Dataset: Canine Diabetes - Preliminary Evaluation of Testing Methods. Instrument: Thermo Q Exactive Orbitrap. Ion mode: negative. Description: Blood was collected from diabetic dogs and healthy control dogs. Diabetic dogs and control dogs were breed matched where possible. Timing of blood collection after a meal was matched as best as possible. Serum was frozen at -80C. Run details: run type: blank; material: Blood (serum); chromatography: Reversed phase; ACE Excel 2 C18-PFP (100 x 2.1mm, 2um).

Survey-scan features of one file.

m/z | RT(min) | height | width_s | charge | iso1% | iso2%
205.0720 | 6.56 | 3.2e4 | 2 | - | - | -
89.0101 | 6.57 | 8.7e4 | 14 | - | - | -
99.0197 | 6.58 | 1.5e5 | 11 | - | - | -
150.9828 | 6.58 | 3.1e4 | 29 | - | - | -
88.8992 | 6.59 | 4.1e4 | 4 | - | - | -
88.9653 | 6.59 | 8.8e4 | 11 | - | - | -
114.0196 | 6.60 | 2.7e5 | 88 | - | - | -
138.0309 | 6.60 | 1.4e5 | 78 | - | - | -
183.0410 | 6.60 | 4.0e4 | 56 | - | - | -
199.9812 | 6.61 | 6.0e4 | 84 | - | - | -
92.0066 | 6.61 | 1.8e5 | 5 | - | - | -
131.0357 | 6.61 | 4.0e4 | 97 | - | - | -
88.8996 | 6.64 | 3.8e4 | 1 | - | - | -
78.9584 | 6.64 | 3.1e4 | 124 | - | - | -
290.0838 | 6.66 | 3.5e4 | 2 | - | - | -
92.0066 | 6.68 | 1.7e5 | 4 | - | - | -
92.0250 | 6.69 | 2.1e5 | 13 | - | - | -
234.0962 | 6.70 | 7.2e4 | 2 | 1 | 8 | -
89.0753 | 6.70 | 4.6e4 | 5 | - | - | -
210.0520 | 6.71 | 3.9e4 | 62 | - | - | -
88.9012 | 6.71 | 3.4e4 | 3 | - | - | -
184.0363 | 6.71 | 3.1e4 | 56 | - | - | -
98.0245 | 6.71 | 2.1e5 | 102 | 1 | 5 | -
96.0088 | 6.71 | 1.0e5 | 43 | - | - | -
159.0411 | 6.71 | 4.3e4 | 66 | - | - | -
97.0404 | 6.72 | 8.4e4 | 92 | - | - | -
89.0238 | 6.73 | 1.9e5 | 207 | - | - | -
92.0066 | 6.73 | 1.6e5 | 4 | - | - | -
145.0255 | 6.73 | 4.5e4 | 71 | - | - | -
198.0519 | 6.74 | 4.6e4 | 69 | - | - | -
86.0243 | 6.74 | 7.7e4 | 85 | - | - | -
187.0613 | 6.75 | 5.2e4 | 3 | - | - | -
146.0459 | 6.75 | 3.3e4 | 50 | - | - | -
143.0713 | 6.75 | 1.9e5 | 2 | 1 | 7 | -
234.0962 | 6.76 | 1.4e5 | 2 | 1 | 17 | -
128.0354 | 6.78 | 6.0e4 | 96 | - | - | -
182.0570 | 6.78 | 5.2e4 | 71 | - | - | -
99.0197 | 6.79 | 1.6e5 | 53 | - | - | -
96.0088 | 6.79 | 9.5e4 | 50 | - | - | -
92.0066 | 6.80 | 1.7e5 | 2 | - | - | -
129.0306 | 6.80 | 1.1e5 | 81 | - | - | -
124.0278 | 6.80 | 4.2e4 | 80 | - | - | -
237.0848 | 6.80 | 3.3e4 | 2 | - | - | -
238.0913 | 6.81 | 5.9e4 | 2 | - | - | -
199.0069 | 6.82 | 6.4e4 | 4 | - | - | -
143.0462 | 6.83 | 7.7e4 | 77 | - | - | -
96.9599 | 6.83 | 7.5e4 | 111 | - | - | -
112.0404 | 6.83 | 3.3e4 | 96 | - | - | -
185.0567 | 6.83 | 3.1e4 | 39 | - | - | -
157.0506 | 6.84 | 2.2e5 | 2 | 1 | 7 | -
196.0363 | 6.84 | 3.1e4 | 44 | - | - | -
264.1069 | 6.85 | 4.0e4 | 2 | - | - | -
92.0250 | 6.85 | 2.1e5 | 7 | - | - | -
135.0201 | 6.85 | 4.6e4 | 76 | - | - | -
89.0751 | 6.85 | 3.2e4 | 1 | - | - | -
89.0110 | 6.86 | 4.6e4 | 3 | - | - | -
234.0962 | 6.87 | 1.1e5 | 2 | 1 | 17 | -
178.9773 | 6.87 | 8.6e4 | 147 | - | - | -
100.0401 | 6.87 | 3.7e4 | 66 | - | - | -
180.0414 | 6.88 | 7.8e4 | 81 | - | - | -
290.0840 | 6.88 | 4.4e4 | 2 | - | - | -
194.0570 | 6.89 | 4.6e4 | 72 | - | - | -
137.0356 | 6.91 | 1.5e5 | 88 | - | - | -
127.0401 | 6.91 | 1.3e5 | 2 | - | - | -
168.0415 | 6.91 | 5.6e4 | 65 | - | - | -
123.0201 | 6.92 | 1.3e5 | 88 | - | - | -
150.0309 | 6.92 | 5.6e4 | 63 | - | - | -
141.0306 | 6.94 | 2.9e5 | 85 | 1 | 6 | -
113.0355 | 6.94 | 2.3e5 | 89 | 1 | 6 | -
125.0357 | 6.94 | 2.1e5 | 94 | - | - | -
107.0250 | 6.94 | 1.4e5 | 91 | - | - | -
127.0150 | 6.94 | 1.3e5 | 337 | - | - | -
110.0247 | 6.94 | 7.6e4 | 97 | - | - | -
166.0621 | 6.94 | 4.6e4 | 71 | - | - | -
237.0629 | 6.94 | 3.1e4 | 45 | - | - | -
92.0250 | 6.94 | 1.9e5 | 32 | - | - | -
156.0415 | 6.94 | 4.5e4 | 72 | - | - | -
116.0353 | 6.95 | 1.2e5 | 111 | - | - | -
95.0247 | 6.96 | 7.9e4 | 84 | - | - | -
155.9915 | 6.96 | 7.2e4 | 102 | - | - | -
155.0462 | 6.97 | 7.8e4 | 76 | - | - | -
170.0571 | 6.97 | 3.8e4 | 49 | - | - | -
92.0066 | 6.99 | 1.9e5 | 21 | - | - | -
219.0876 | 7.00 | 3.6e4 | 2 | - | - | -
84.0280 | 7.01 | 3.7e4 | 100 | - | - | -
82.0293 | 7.02 | 3.5e4 | 87 | - | - | -
231.0874 | 7.02 | 3.2e4 | 3 | - | - | -
164.8361 | 7.04 | 1.0e5 | 86 | - | - | -
126.0309 | 7.04 | 6.3e4 | 83 | - | - | -
152.0465 | 7.04 | 1.8e5 | 82 | - | - | -
167.0325 | 7.04 | 1.2e5 | 2 | - | - | -
229.0027 | 7.04 | 6.3e4 | 2 | - | - | -
91.0296 | 7.04 | 4.1e4 | 86 | - | - | -
175.0621 | 7.04 | 3.9e4 | 68 | - | - | -
235.0199 | 7.04 | 3.5e4 | 2 | - | - | -
111.0199 | 7.05 | 1.8e5 | 97 | - | - | -
213.0380 | 7.05 | 6.8e4 | 2 | - | - | -
265.9951 | 7.06 | 5.4e4 | 2 | - | - | -
263.9971 | 7.06 | 5.1e4 | 2 | - | - | -
119.0251 | 7.09 | 4.3e4 | 89 | - | - | -
129.0557 | 7.09 | 5.3e4 | 4 | - | - | -
121.0408 | 7.11 | 5.5e4 | 85 | - | - | -
227.1038 | 7.11 | 5.2e4 | 2 | - | - | -
280.1017 | 7.13 | 6.9e4 | 2 | 1 | 19 | -
108.0202 | 7.14 | 1.1e5 | 91 | - | - | -
164.0466 | 7.14 | 7.0e4 | 77 | - | - | -
110.0359 | 7.15 | 7.6e4 | 108 | - | - | -
209.0092 | 7.18 | 4.5e4 | 2 | - | - | -
231.0873 | 7.18 | 3.3e4 | 2 | - | - | -
127.0513 | 7.19 | 9.3e4 | 89 | - | - | -
139.0513 | 7.19 | 4.3e4 | 56 | - | - | -
264.1069 | 7.19 | 3.4e4 | 4 | - | - | -
154.0622 | 7.20 | 3.8e4 | 81 | - | - | -
140.0466 | 7.21 | 9.0e4 | 89 | - | - | -
219.0873 | 7.22 | 1.9e5 | 2 | 1 | 11 | -
89.0239 | 7.22 | 1.7e5 | 3 | - | - | -
189.0774 | 7.22 | 3.3e4 | 3 | - | - | -
89.0239 | 7.28 | 1.7e5 | 4 | - | - | -
125.8999 | 7.28 | 1.2e5 | 14 | - | - | -
231.0875 | 7.28 | 3.5e4 | 2 | - | - | -
114.9362 | 7.28 | 7.2e4 | 14 | - | - | -
116.9344 | 7.28 | 3.5e4 | 13 | - | - | -
123.9021 | 7.29 | 2.1e5 | 13 | - | - | -
171.0121 | 7.29 | 6.0e4 | 3 | - | - | -
180.9234 | 7.29 | 5.4e4 | 8 | - | - | -
221.8005 | 7.29 | 3.2e4 | 6 | - | - | -
223.7981 | 7.29 | 5.0e4 | 5 | - | - | -
245.1028 | 7.30 | 4.8e4 | 2 | - | - | -
182.9211 | 7.30 | 4.0e4 | 8 | - | - | -
88.9655 | 7.30 | 3.9e4 | 6 | - | - | -
187.0612 | 7.31 | 1.2e5 | 2 | - | - | -
138.8601 | 7.31 | 5.0e4 | 7 | - | - | -
143.0713 | 7.31 | 1.1e5 | 2 | - | - | -
127.8974 | 7.31 | 3.3e4 | 13 | - | - | -
134.0361 | 7.32 | 7.3e4 | 89 | - | - | -
157.0508 | 7.33 | 3.4e4 | 3 | - | - | -
245.1029 | 7.34 | 5.5e4 | 2 | - | - | -
88.9662 | 7.35 | 3.1e4 | 3 | - | - | -
179.0574 | 7.36 | 4.1e4 | 39 | - | - | -
124.0516 | 7.37 | 7.5e4 | 108 | - | - | -
148.0516 | 7.37 | 6.0e4 | 79 | - | - | -
122.0361 | 7.37 | 1.7e5 | 85 | 1 | 5 | 6
136.0516 | 7.37 | 1.4e5 | 94 | 1 | 9 | -
107.0361 | 7.37 | 5.6e4 | 99 | - | - | -
120.0567 | 7.38 | 5.2e4 | 104 | - | - | -
203.0567 | 7.40 | 3.7e4 | 3 | - | - | -
241.0844 | 7.42 | 4.6e4 | 2 | - | - | -
89.0099 | 7.43 | 3.1e4 | 3 | - | - | -
378.9182 | 7.48 | 3.5e4 | 41 | - | - | -
156.8954 | 7.49 | 3.7e4 | 48 | - | - | -
203.0926 | 7.49 | 3.2e4 | 4 | - | - | -
212.0868 | 7.50 | 4.8e4 | 2 | - | - | -
172.8678 | 7.50 | 3.6e4 | 41 | - | - | -
214.0818 | 7.53 | 5.7e4 | 3 | - | - | -
231.0874 | 7.53 | 5.2e4 | 2 | - | - | -
278.1339 | 7.53 | 4.3e4 | 2 | - | - | -
300.9020 | 7.54 | 3.4e4 | 37 | - | - | -
172.0980 | 7.56 | 8.5e4 | 2 | - | - | -
169.0507 | 7.57 | 5.3e4 | 2 | - | - | -
89.9910 | 7.57 | 1.2e5 | 21 | - | - | -
245.1029 | 7.59 | 7.1e4 | 2 | - | - | -
372.9013 | 7.59 | 4.6e4 | 41 | - | - | -
262.1275 | 7.61 | 3.8e4 | 2 | - | - | -
92.9276 | 7.61 | 1.1e5 | 67 | - | - | -
94.9247 | 7.61 | 7.0e4 | 72 | - | - | -
144.9919 | 7.63 | 3.3e4 | 54 | - | - | -
331.9738 | 7.63 | 3.2e4 | 2 | - | - | -
435.1919 | 7.63 | 2.8e5 | 2 | 1 | 40 | 10
342.0760 | 7.63 | 2.8e5 | 2 | 1 | 19 | -
413.2100 | 7.63 | 2.6e5 | 2 | 1 | 32 | 8
264.0600 | 7.63 | 2.6e5 | 2 | 1 | 16 | 32
97.0040 | 7.63 | 1.7e5 | 2 | - | - | -
205.0951 | 7.63 | 1.4e5 | 2 | - | - | -
119.9470 | 7.63 | 1.3e5 | 54 | - | - | -
352.0317 | 7.63 | 1.2e5 | 2 | 1 | 19 | -
404.0465 | 7.63 | 1.0e5 | 2 | 1 | 21 | -
497.1627 | 7.63 | 9.6e4 | 2 | 1 | 46 | -
252.1069 | 7.63 | 9.4e4 | 2 | - | - | -
93.0075 | 7.63 | 8.5e4 | 271 | - | - | -
187.0613 | 7.63 | 8.4e4 | 2 | - | - | -
326.0305 | 7.63 | 8.3e4 | 2 | 1 | 22 | 29
503.1797 | 7.63 | 6.4e4 | 2 | 1 | 38 | -
273.0825 | 7.63 | 6.0e4 | 2 | - | - | -
82.9537 | 7.63 | 5.8e4 | 3 | - | - | -
291.0789 | 7.63 | 5.1e4 | 2 | - | - | -
250.0915 | 7.63 | 4.7e4 | 2 | - | - | -
132.9950 | 7.63 | 4.4e4 | 2 | - | - | -
242.0780 | 7.63 | 4.2e4 | 1 | - | - | -
326.0598 | 7.63 | 3.9e4 | 2 | - | - | -
432.1732 | 7.63 | 3.7e4 | 1 | - | - | -
410.0638 | 7.63 | 3.4e4 | 3 | - | - | -
334.0443 | 7.63 | 3.2e4 | 2 | - | - | -
243.0875 | 7.63 | 3.1e4 | 2 | - | - | -
203.0827 | 7.64 | 2.8e5 | 2 | 1 | 18 | -
271.0698 | 7.64 | 1.3e5 | 2 | 1 | 15 | -
332.0474 | 7.64 | 6.0e4 | 2 | - | - | -
380.0493 | 7.64 | 4.3e4 | 2 | - | - | -
259.1183 | 7.64 | 4.1e4 | 2 | - | - | -
231.0876 | 7.64 | 3.6e4 | 2 | - | - | -
272.0888 | 7.64 | 3.2e4 | 2 | - | - | -
304.0991 | 7.64 | 3.2e4 | 2 | - | - | -
94.9804 | 7.64 | 3.1e4 | 102 | - | - | -
333.0383 | 7.64 | 3.0e4 | 2 | - | - | -
109.0407 | 7.65 | 1.9e5 | 104 | - | - | -
163.0625 | 7.65 | 4.4e4 | 63 | - | - | -
232.9792 | 7.65 | 3.2e4 | 3 | - | - | -
92.0250 | 7.66 | 1.3e5 | 28 | - | - | -
245.1028 | 7.69 | 7.0e4 | 2 | - | - | -
262.1275 | 7.69 | 7.0e4 | 2 | 1 | 22 | -
290.1338 | 7.71 | 1.5e5 | 2 | 1 | 18 | -
218.1013 | 7.71 | 3.4e4 | 2 | - | - | -
127.0401 | 7.71 | 4.0e4 | 3 | - | - | -
98.0245 | 7.78 | 1.3e5 | 9 | - | - | -
131.0714 | 7.80 | 1.1e5 | 3 | 1 | 9 | -
316.0993 | 7.80 | 5.1e4 | 2 | 1 | 25 | -
201.0769 | 7.83 | 7.7e4 | 4 | - | - | -
203.0925 | 7.83 | 4.5e4 | 3 | - | - | -
203.0563 | 7.83 | 4.4e4 | 2 | - | - | -
226.9275 | 7.84 | 5.0e4 | 133 | - | - | -
181.0483 | 7.85 | 6.3e4 | 2 | - | - | -
98.0245 | 7.88 | 1.1e5 | 13 | - | - | -
158.0822 | 7.88 | 3.1e4 | 3 | - | - | -
164.9569 | 7.89 | 1.4e5 | 143 | - | - | -
95.0247 | 7.89 | 4.7e4 | 30 | - | - | -
125.0609 | 7.90 | 4.5e4 | 2 | - | - | -
169.0507 | 7.90 | 6.0e4 | 3 | - | - | -
137.0244 | 7.91 | 1.2e5 | 2 | - | - | -
252.1068 | 7.92 | 1.9e5 | 2 | 1 | 20 | -
127.0765 | 7.94 | 7.2e4 | 2 | - | - | -
171.0664 | 7.94 | 6.6e4 | 3 | - | - | -
136.0404 | 7.96 | 1.5e5 | 3 | - | - | -
108.0454 | 7.96 | 8.1e4 | 3 | - | - | -
359.0980 | 7.97 | 4.6e4 | 3 | 1 | 21 | -
250.0911 | 7.97 | 5.3e4 | 3 | 1 | 17 | -
349.0695 | 7.97 | 4.6e4 | 3 | 1 | 17 | 34
72.9925 | 8.00 | 7.4e4 | 20 | - | - | -
215.0923 | 8.02 | 5.4e4 | 3 | - | - | -
159.0663 | 8.03 | 1.9e5 | 2 | 1 | 7 | -
121.0296 | 8.05 | 3.0e5 | 3 | 1 | 4 | -
233.0067 | 8.05 | 8.3e4 | 3 | 1 | 10 | -
248.9720 | 8.06 | 3.8e4 | 3 | - | - | -
168.1451 | 8.06 | 3.3e4 | 3 | - | - | -
129.9758 | 8.10 | 1.2e5 | 47 | - | - | -
164.1023 | 8.10 | 1.0e5 | 2 | - | - | -
170.9444 | 8.10 | 8.9e4 | 52 | - | - | -
158.0822 | 8.10 | 6.0e4 | 2 | - | - | -
121.9441 | 8.10 | 4.6e4 | 45 | - | - | -
217.0950 | 8.10 | 1.2e5 | 2 | - | - | -
254.0780 | 8.10 | 1.1e5 | 2 | 1 | 17 | 34
437.2101 | 8.10 | 9.0e4 | 1 | 1 | 36 | -
332.0950 | 8.10 | 8.3e4 | 2 | 1 | 19 | -
364.0314 | 8.10 | 6.4e4 | 2 | 1 | 20 | -
239.0552 | 8.10 | 4.4e4 | 3 | - | - | -
344.0472 | 8.10 | 4.4e4 | 2 | - | - | -
154.9283 | 8.10 | 3.5e4 | 115 | - | - | -
300.0836 | 8.10 | 3.4e4 | 2 | - | - | -
152.9785 | 8.10 | 1.9e5 | 151 | - | - | -
348.0591 | 8.10 | 1.8e5 | 2 | 1 | 20 | -
354.0761 | 8.10 | 1.4e5 | 2 | 1 | 24 | -
215.0825 | 8.10 | 8.9e4 | 2 | 1 | 24 | -
230.9558 | 8.10 | 7.0e4 | 82 | - | - | -
416.0465 | 8.10 | 6.9e4 | 2 | 1 | 23 | -
276.0601 | 8.10 | 4.7e4 | 2 | - | - | -
169.0739 | 8.10 | 4.0e4 | 2 | - | - | -
171.0663 | 8.11 | 1.0e5 | 2 | 1 | 9 | -
127.0765 | 8.11 | 9.3e4 | 2 | - | - | -
203.0925 | 8.11 | 5.6e4 | 3 | - | - | -
197.9631 | 8.11 | 9.3e4 | 46 | - | - | -
90.9803 | 8.12 | 3.3e4 | 23 | - | - | -
98.0245 | 8.13 | 9.8e4 | 13 | - | - | -
215.0923 | 8.14 | 1.3e5 | 2 | 1 | 11 | -
320.8862 | 8.15 | 5.1e4 | 51 | - | - | -
233.0066 | 8.16 | 6.9e4 | 3 | 1 | 14 | -
154.8986 | 8.17 | 5.7e4 | 51 | - | - | -
185.0278 | 8.18 | 1.3e5 | 3 | 1 | 10 | 6
264.1067 | 8.18 | 7.0e4 | 2 | 1 | 17 | -
294.1173 | 8.18 | 5.0e4 | 2 | 1 | 17 | -
289.1292 | 8.19 | 3.3e4 | 2 | - | - | -
215.0923 | 8.20 | 8.9e4 | 3 | 1 | 10 | -
84.0086 | 8.22 | 7.7e4 | 25 | - | - | -
168.1451 | 8.23 | 5.9e4 | 3 | - | - | -
254.1008 | 8.23 | 3.6e4 | 2 | - | - | -
162.0196 | 8.23 | 6.3e4 | 4 | - | - | -
232.1169 | 8.24 | 2.4e5 | 2 | 1 | 16 | -
372.9012 | 8.24 | 4.7e4 | 23 | - | - | -
300.1044 | 8.24 | 3.2e4 | 2 | 1 | 24 | -
145.0870 | 8.25 | 8.9e4 | 3 | 1 | 9 | -
229.1080 | 8.25 | 4.2e4 | 3 | - | - | -
273.0979 | 8.25 | 3.3e4 | 3 | - | - | -
128.9598 | 8.25 | 3.6e4 | 120 | - | - | -
243.9467 | 8.25 | 3.1e4 | 52 | - | - | -
164.1023 | 8.26 | 1.4e5 | 3 | - | - | -
92.9745 | 8.27 | 4.1e4 | 16 | - | - | -
378.9182 | 8.28 | 4.3e4 | 23 | - | - | -
316.9473 | 8.29 | 5.0e4 | 51 | - | - | -
255.0871 | 8.29 | 4.4e4 | 2 | - | - | -
90.9808 | 8.29 | 3.1e4 | 3 | - | - | -
232.9145 | 8.30 | 1.0e5 | 51 | - | - | -
257.1030 | 8.30 | 4.1e4 | 3 | - | - | -
93.0074 | 8.31 | 8.4e4 | 4 | - | - | -
185.0280 | 8.32 | 3.8e4 | 3 | - | - | -
247.1186 | 8.33 | 1.7e5 | 2 | 1 | 10 | -
213.9638 | 8.35 | 1.7e5 | 4 | 1 | 6 | 9
92.0250 | 8.36 | 1.4e5 | 26 | - | - | -
258.9155 | 8.36 | 7.7e4 | 51 | - | - | -
487.3059 | 8.36 | 5.6e4 | 2 | 1 | 28 | 35
232.1170 | 8.37 | 5.6e4 | 2 | 1 | 19 | -
159.0664 | 8.38 | 7.6e4 | 4 | 1 | 7 | -
156.8954 | 8.38 | 4.0e4 | 52 | - | - | -
98.0245 | 8.40 | 8.7e4 | 19 | - | - | -
215.0924 | 8.40 | 4.0e4 | 3 | - | - | -
188.9331 | 8.40 | 4.0e4 | 52 | - | - | -
185.0818 | 8.41 | 4.9e4 | 3 | - | - | -
238.9316 | 8.41 | 3.9e4 | 52 | - | - | -
130.9656 | 8.41 | 3.1e4 | 51 | - | - | -
89.0240 | 8.42 | 1.8e5 | 247 | - | - | -
217.1081 | 8.42 | 3.9e4 | 3 | - | - | -
310.9309 | 8.44 | 1.3e5 | 51 | 1 | 7 | -
365.1371 | 8.44 | 4.0e4 | 3 | 1 | 21 | 34
187.0976 | 8.45 | 5.5e4 | 8 | 1 | 10 | -
234.9115 | 8.46 | 3.5e4 | 51 | - | - | -
300.9020 | 8.46 | 3.9e4 | 23 | - | - | -
92.9276 | 8.47 | 7.0e4 | 5 | - | - | -
176.9520 | 8.47 | 3.7e4 | 94 | - | - | -
104.9537 | 8.48 | 1.9e5 | 118 | - | - | -
329.1240 | 8.48 | 3.1e4 | 2 | - | - | -
146.9661 | 8.48 | 7.6e4 | 46 | - | - | -
146.9234 | 8.48 | 3.7e4 | 52 | - | - | -
146.0248 | 8.49 | 4.2e4 | 3 | - | - | -
273.0981 | 8.49 | 3.1e4 | 3 | - | - | -
170.8709 | 8.49 | 2.2e5 | 1 | - | - | -
172.8679 | 8.49 | 1.5e5 | 1 | - | - | -
126.8811 | 8.49 | 1.3e5 | 1 | - | - | -
128.8781 | 8.49 | 7.5e4 | 1 | - | - | -
71.0128 | 8.49 | 5.5e4 | 1 | - | - | -
481.2652 | 8.49 | 3.9e4 | 3 | 1 | 28 | -
471.2369 | 8.49 | 3.6e4 | 1 | - | - | -
147.0327 | 8.49 | 3.5e4 | 3 | - | - | -
158.8467 | 8.50 | 1.3e5 | 1 | - | - | -
170.8335 | 8.50 | 1.0e5 | 1 | - | - | -
166.8331 | 8.50 | 5.5e4 | 1 | - | - | -
161.8424 | 8.50 | 4.9e4 | 1 | - | - | -
231.7104 | 8.50 | 1.0e5 | 2 | - | - | -
291.0443 | 8.50 | 5.8e4 | 3 | - | - | -
357.9543 | 8.50 | 3.6e4 | 1 | - | - | -
292.0375 | 8.51 | 1.4e5 | 3 | - | - | -
93.0075 | 8.51 | 1.0e5 | 12 | - | - | -
241.9615 | 8.51 | 1.0e5 | 3 | - | - | -
312.0238 | 8.51 | 8.1e4 | 3 | - | - | -
330.0588 | 8.51 | 6.5e4 | 2 | - | - | -
758.1919 | 8.51 | 5.6e4 | 1 | - | - | -
465.1723 | 8.51 | 5.6e4 | 1 | - | - | -
296.0528 | 8.51 | 4.2e4 | 2 | - | - | -
73.0643 | 8.51 | 3.9e4 | 1 | - | - | -
91.0262 | 8.51 | 3.4e4 | 57 | - | - | -
363.0433 | 8.51 | 3.2e4 | 3 | - | - | -
71.0131 | 8.51 | 2.2e5 | 2 | - | - | -
549.1254 | 8.51 | 1.4e5 | 2 | 1 | 13 | -
736.2093 | 8.51 | 1.1e5 | 1 | 1 | 33 | -
332.0082 | 8.51 | 7.1e4 | 2 | - | - | -
247.9057 | 8.51 | 5.4e4 | 2 | - | - | -
531.1174 | 8.51 | 5.3e4 | 2 | - | - | -
399.9952 | 8.51 | 4.3e4 | 3 | - | - | -
159.0069 | 8.51 | 4.2e4 | 2 | - | - | -
373.9929 | 8.51 | 4.1e4 | 3 | - | - | -
71.0105 | 8.51 | 3.6e4 | 2 | - | - | -
317.0601 | 8.51 | 3.5e4 | 2 | - | - | -
384.0226 | 8.51 | 2.6e5 | 3 | - | - | -
257.9341 | 8.51 | 2.1e5 | 2 | - | - | -
509.1360 | 8.51 | 1.5e5 | 2 | 1 | 26 | -
344.0592 | 8.51 | 1.4e5 | 2 | - | - | -
525.1015 | 8.51 | 9.2e4 | 2 | 1 | 35 | -
742.2266 | 8.51 | 8.4e4 | 2 | 1 | 47 | -
503.1207 | 8.51 | 7.6e4 | 2 | 1 | 16 | -
352.0404 | 8.51 | 6.7e4 | 2 | - | - | -
306.0070 | 8.51 | 6.1e4 | 3 | - | - | -
452.0094 | 8.51 | 4.9e4 | 3 | - | - | -
132.0302 | 8.51 | 4.6e4 | 3 | - | - | -
362.0405 | 8.52 | 1.9e5 | 2 | - | - | -
390.0384 | 8.52 | 6.8e4 | 3 | - | - | -
352.0123 | 8.52 | 4.6e4 | 3 | - | - | -
294.0576 | 8.52 | 3.3e4 | 2 | - | - | -
232.4517 | 8.52 | 7.0e4 | 1 | - | - | -
168.8362 | 8.52 | 7.2e4 | 2 | - | - | -
161.8425 | 8.52 | 4.4e4 | 1 | - | - | -
187.8610 | 8.52 | 4.3e4 | 1 | - | - | -
170.8709 | 8.53 | 2.4e5 | 1 | - | - | -
126.8811 | 8.53 | 1.4e5 | 1 | - | - | -
172.8679 | 8.53 | 1.4e5 | 1 | - | - | -
128.8782 | 8.53 | 6.5e4 | 1 | - | - | -
172.8305 | 8.53 | 6.1e4 | 3 | - | - | -
92.0066 | 8.53 | 2.2e5 | 157 | - | - | -
361.2233 | 8.54 | 1.4e5 | 2 | 1 | 26 | -
154.9742 | 8.54 | 6.6e4 | 208 | - | - | -
230.9558 | 8.54 | 5.9e4 | 37 | - | - | -
167.0351 | 8.54 | 4.9e4 | 2 | - | - | -
92.9745 | 8.55 | 4.3e4 | 14 | - | - | -
127.0509 | 8.55 | 3.8e4 | 6 | - | - | -
84.9903 | 8.55 | 3.5e4 | 87 | - | - | -
365.1370 | 8.55 | 3.4e4 | 2 | - | - | -
